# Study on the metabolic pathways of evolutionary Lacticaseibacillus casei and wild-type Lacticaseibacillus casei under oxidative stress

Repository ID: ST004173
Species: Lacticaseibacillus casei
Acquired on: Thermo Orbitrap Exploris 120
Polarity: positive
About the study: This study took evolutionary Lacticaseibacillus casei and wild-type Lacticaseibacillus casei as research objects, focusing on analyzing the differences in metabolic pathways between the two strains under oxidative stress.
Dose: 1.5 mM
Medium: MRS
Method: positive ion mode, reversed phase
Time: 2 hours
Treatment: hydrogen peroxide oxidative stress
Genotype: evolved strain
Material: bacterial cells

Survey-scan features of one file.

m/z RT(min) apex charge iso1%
348.0704 1.04 1.2e7 1 10
262.1397 1.04 6.9e6 1 10
212.1029 1.04 4.7e6 1 10
501.2304 1.04 3.8e6 1 21
491.2099 1.04 3.7e6 1 22
90.5069 1.04 3.3e6 - -
485.3083 1.04 2.1e6 1 26
231.6314 1.04 2.1e6 - -
472.2039 1.04 7.4e6 1 22
345.1768 1.04 6.8e6 1 11
526.2623 1.04 4.3e6 1 23
491.7570 1.04 3.0e6 2 56
107.5993 1.04 2.2e6 - -
190.0709 1.04 2.1e6 - -
180.1362 1.04 2.0e6 - -
306.6684 1.04 1.7e6 - -
328.1738 1.05 6.2e6 3 44
269.1608 1.05 5.0e6 - -
81.5206 1.05 4.5e6 - -
289.1506 1.05 4.2e6 - -
405.1980 1.05 3.6e6 1 21
188.1211 1.05 2.2e6 - -
663.2582 1.05 1.8e6 1 26
171.1128 1.05 2.6e6 - -
261.0903 1.05 2.3e6 - -
362.0861 1.05 2.3e6 - -
200.1028 1.05 2.1e6 - -
456.2079 1.05 1.8e6 - -
254.1611 1.06 1.2e7 - -
304.1503 1.06 1.2e7 1 13
236.1497 1.06 1.1e7 2 21
303.1663 1.06 7.4e6 1 12
451.7111 1.06 5.7e6 2 43
558.7493 1.06 5.0e6 2 62
375.1872 1.06 2.6e6 - -
574.2466 1.06 1.1e7 1 32
471.2924 1.06 4.7e6 1 20
542.1858 1.06 3.8e6 - -
554.3042 1.06 3.2e6 1 21
517.2252 1.06 2.8e6 1 30
